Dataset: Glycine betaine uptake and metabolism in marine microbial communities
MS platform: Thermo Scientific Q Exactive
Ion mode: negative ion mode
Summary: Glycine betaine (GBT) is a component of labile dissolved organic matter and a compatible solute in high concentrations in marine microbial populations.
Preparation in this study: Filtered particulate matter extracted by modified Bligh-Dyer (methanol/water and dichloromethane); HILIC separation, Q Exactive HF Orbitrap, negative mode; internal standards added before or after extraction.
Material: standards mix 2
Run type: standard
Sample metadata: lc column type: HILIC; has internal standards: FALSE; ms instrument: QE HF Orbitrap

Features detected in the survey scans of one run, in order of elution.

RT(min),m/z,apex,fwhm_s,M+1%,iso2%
10.73,117.9276,1.2e5,10,-,-
10.75,227.0449,3.6e5,21,-,-
10.75,237.1242,9.3e4,5,-,-
10.76,84.0079,2.1e5,12,-,-
10.76,92.9587,9.0e4,5,-,-
10.78,60.9671,5.3e5,5,-,-
10.78,61.0270,3.3e5,25,-,-
10.78,339.9045,2.6e5,71,-,-
10.80,217.0716,1.9e5,9,-,-
10.80,134.9597,1.7e5,19,-,-
10.80,80.9156,1.7e5,65,-,-
10.81,188.9538,1.3e5,13,-,-
10.81,60.7634,1.2e5,11,-,-
10.83,337.9065,5.9e5,137,-,-
10.83,63.9995,1.8e5,9,-,-
10.86,61.0170,6.0e5,13,-,-
10.86,189.0765,4.0e5,14,-,-
10.86,123.0554,2.5e5,9,-,-
10.86,180.9575,2.1e5,39,-,-
10.86,162.0666,1.8e5,9,-,-
10.86,60.9738,1.7e5,21,-,-
10.86,96.0080,1.0e5,6,-,-
10.87,114.9351,2.7e5,8,-,-
10.87,192.9719,2.2e5,12,-,-
10.87,115.0026,1.3e5,15,-,-
10.87,155.9996,1.1e5,7,-,-
10.90,136.0507,4.2e5,8,-,-
10.90,202.0726,1.3e5,8,-,-
10.90,137.9396,1.3e5,23,-,-
10.90,100.0393,1.1e5,7,-,-
10.90,198.0783,9.7e4,7,-,-
10.92,184.0068,1.4e5,17,-,-
10.93,145.0511,6.8e5,8,-,-
10.93,92.0243,5.2e5,6,-,-
10.93,148.0507,4.8e5,8,-,-
10.93,68.0130,4.4e5,10,-,-
10.93,134.0351,3.8e5,8,-,-
10.93,82.0399,3.5e5,11,-,-
10.93,163.0618,3.3e5,7,-,-
10.93,150.0665,2.9e5,8,-,-
10.93,175.0618,2.8e5,10,-,-
10.93,186.0780,2.7e5,9,-,-
10.93,122.0347,2.7e5,9,-,-
10.93,157.0511,2.7e5,16,-,-
10.93,133.0510,2.5e5,22,-,-
10.93,130.0400,2.4e5,13,-,-
10.93,138.0663,2.2e5,20,-,-
10.93,107.0240,2.2e5,7,-,-
10.93,95.0240,1.8e5,9,-,-
10.93,111.0553,1.7e5,6,-,-
10.93,110.0348,1.5e5,17,-,-
10.93,80.0106,1.5e5,42,-,-
10.93,146.0716,1.3e5,7,-,-
10.93,173.0823,1.2e5,6,-,-
10.93,208.9497,8.6e4,9,-,-
10.95,174.0588,4.6e5,9,-,-
10.95,125.8990,2.3e5,21,-,-
10.95,228.0078,2.0e5,23,-,-
10.95,78.9176,1.2e5,22,-,-
10.95,114.0185,1.1e5,16,-,-
10.96,218.0490,5.2e5,10,-,-
10.96,214.0809,1.8e5,12,-,-
10.98,140.0708,1.5e5,10,-,-
10.98,174.0769,1.1e5,11,-,-
10.98,152.9705,9.7e4,7,-,-
11.01,163.9866,2.3e5,8,-,-
11.01,199.1699,1.5e5,21,-,-
11.01,115.0026,1.5e5,31,-,-
11.01,90.0086,1.2e5,10,-,-
11.01,284.2680,1.1e5,6,-,-
11.01,256.9470,1.1e5,6,-,-
11.01,72.0079,1.0e5,16,-,-
11.03,181.9974,9.8e4,9,-,-
11.04,118.0400,3.5e5,7,-,-
11.04,120.0557,3.3e5,14,-,-
11.04,71.0127,1.7e5,28,-,-
11.04,144.0558,1.5e5,16,-,-
11.04,125.0057,1.3e5,13,-,-
11.06,228.0030,2.2e5,19,-,-
11.07,79.9561,2.6e5,14,-,-
11.07,228.0062,1.9e5,23,-,-
11.07,122.0341,1.8e5,7,-,-
11.07,124.0506,1.2e5,7,-,-
11.10,99.0188,1.3e5,11,-,-
11.10,100.0393,9.4e4,6,-,-
11.12,61.0015,6.7e5,7,-,-
11.12,60.9667,4.2e5,24,-,-
11.12,146.0714,1.2e5,7,-,-
11.14,272.9246,1.6e5,8,-,-
11.14,89.0232,1.5e5,15,-,-
11.14,249.9703,1.4e5,45,-,-
11.14,155.9996,1.1e5,19,-,-
11.17,129.0911,1.7e5,29,-,-
11.17,63.9995,1.5e5,7,-,-
11.17,177.0775,1.3e5,12,-,-
11.18,279.0951,1.5e5,14,-,-
11.18,122.0349,1.5e5,7,-,-
11.20,61.0270,3.1e5,31,-,-
11.23,60.9737,2.0e5,21,-,-
11.23,210.0591,1.6e5,16,-,-
11.24,60.8696,6.1e5,4,-,-
11.24,284.2678,1.2e5,8,-,-
11.26,88.0392,1.6e5,10,-,-
11.27,61.9981,2.2e5,16,-,-
11.27,273.9887,1.8e5,8,-,-
11.27,312.1303,1.2e5,7,-,-
11.29,145.0510,5.6e5,9,-,-
11.29,131.0354,3.5e5,12,-,-
11.29,121.0509,3.3e5,9,-,-
11.29,159.0662,2.8e5,9,-,-
11.29,162.0666,1.7e5,6,-,-
11.29,215.0740,1.7e5,22,-,-
11.29,175.0617,1.3e5,6,-,-
11.29,111.0553,1.2e5,7,-,-
11.31,100.9845,4.0e5,6,-,-
11.31,80.0106,2.9e5,9,-,-
11.31,180.9574,2.6e5,8,-,-
11.31,348.8698,1.8e5,15,-,-
11.32,110.0348,1.5e5,8,-,-
11.32,100.0392,1.1e5,9,-,-
11.34,664.1187,7.8e5,13,31,-
11.35,60.9672,5.5e5,7,-,-
11.37,143.0704,2.2e5,27,-,-
11.38,61.0359,2.9e5,96,-,-
11.38,331.5555,2.3e5,15,-,-
11.38,284.2678,1.1e5,11,-,-
11.40,198.9557,1.6e5,54,-,-
11.40,272.9247,1.3e5,9,-,-
11.40,89.0232,9.9e4,13,-,-
11.44,78.9176,1.1e5,9,-,-
11.46,199.1701,1.3e5,13,-,-
11.47,157.0611,3.7e5,10,-,-
11.47,63.9995,1.8e5,10,-,-
11.47,61.0103,1.4e5,20,-,-
11.49,141.0548,2.9e5,9,-,-
11.50,61.0170,5.3e5,10,-,-
11.50,206.9521,2.9e5,35,-,-
11.50,185.0451,2.8e5,13,-,-
11.50,97.0648,2.1e5,15,-,-
11.50,213.0730,1.6e5,18,-,-
11.52,184.0067,1.3e5,10,-,-
11.54,61.0266,2.6e5,10,-,-
11.54,61.0058,2.5e5,17,-,-
11.54,108.0114,2.1e5,11,-,-
11.54,228.0035,1.9e5,22,-,-
11.55,267.0724,4.1e5,13,-,-
11.55,150.9586,1.4e5,10,-,-
11.55,214.0805,1.2e5,20,-,-
11.63,131.0354,6.4e5,6,-,-
11.63,118.0400,4.0e5,6,-,-
11.63,130.0400,3.9e5,6,-,-
11.63,105.0447,3.9e5,26,-,-
11.63,186.0780,2.7e5,11,-,-
11.63,90.0086,2.7e5,5,-,-
11.63,99.0189,1.6e5,15,-,-
11.63,173.0823,1.5e5,9,-,-
11.64,91.0290,8.4e5,5,-,-
11.64,121.0509,4.7e5,6,-,-
11.64,122.0349,4.5e5,8,-,-
11.64,120.0557,4.1e5,10,-,-
11.64,163.0617,3.8e5,5,-,-
11.64,159.0668,3.5e5,8,-,-
11.64,171.0057,3.2e5,10,-,-
11.64,150.0665,3.2e5,6,-,-
11.64,61.0270,2.7e5,11,-,-
11.64,318.0963,2.5e5,13,-,-
11.64,172.9762,2.3e5,69,-,-
11.64,162.0665,2.2e5,8,-,-
11.64,60.7634,1.5e5,6,-,-
11.64,272.9245,1.3e5,35,-,-
11.66,136.0507,6.6e5,6,-,-
11.66,148.0508,6.3e5,6,-,-
11.66,68.0130,5.6e5,6,-,-
11.66,92.0243,5.5e5,6,-,-
11.66,82.0286,5.2e5,5,-,-
11.66,134.0350,4.8e5,8,-,-
11.66,107.0240,4.2e5,8,-,-
11.66,81.0446,4.0e5,8,-,-
11.66,123.0554,3.7e5,6,-,-
11.66,147.0668,3.1e5,7,-,-
11.66,138.0663,3.0e5,10,-,-
11.66,111.0553,3.0e5,6,-,-
11.66,97.0396,2.4e5,6,-,-
11.66,124.0506,2.0e5,27,-,-
11.66,256.9467,1.6e5,40,-,-
11.66,111.0189,1.6e5,5,-,-
11.66,76.9688,1.5e5,27,-,-
11.66,96.0080,1.4e5,37,-,-
11.67,192.9718,1.8e5,17,-,-
11.67,184.9373,1.7e5,30,-,-
11.67,102.0550,8.4e4,7,-,-
11.70,228.0009,1.7e5,14,-,-
11.74,100.0393,1.1e5,13,-,-
11.75,60.8696,6.3e5,12,-,-
11.75,156.9423,2.1e5,39,-,-
11.77,60.9737,1.9e5,6,-,-
11.77,575.0610,1.0e5,8,-,-
11.78,86.0236,3.7e5,5,-,-
11.78,95.0240,2.8e5,14,-,-
11.78,125.0346,2.2e5,6,-,-
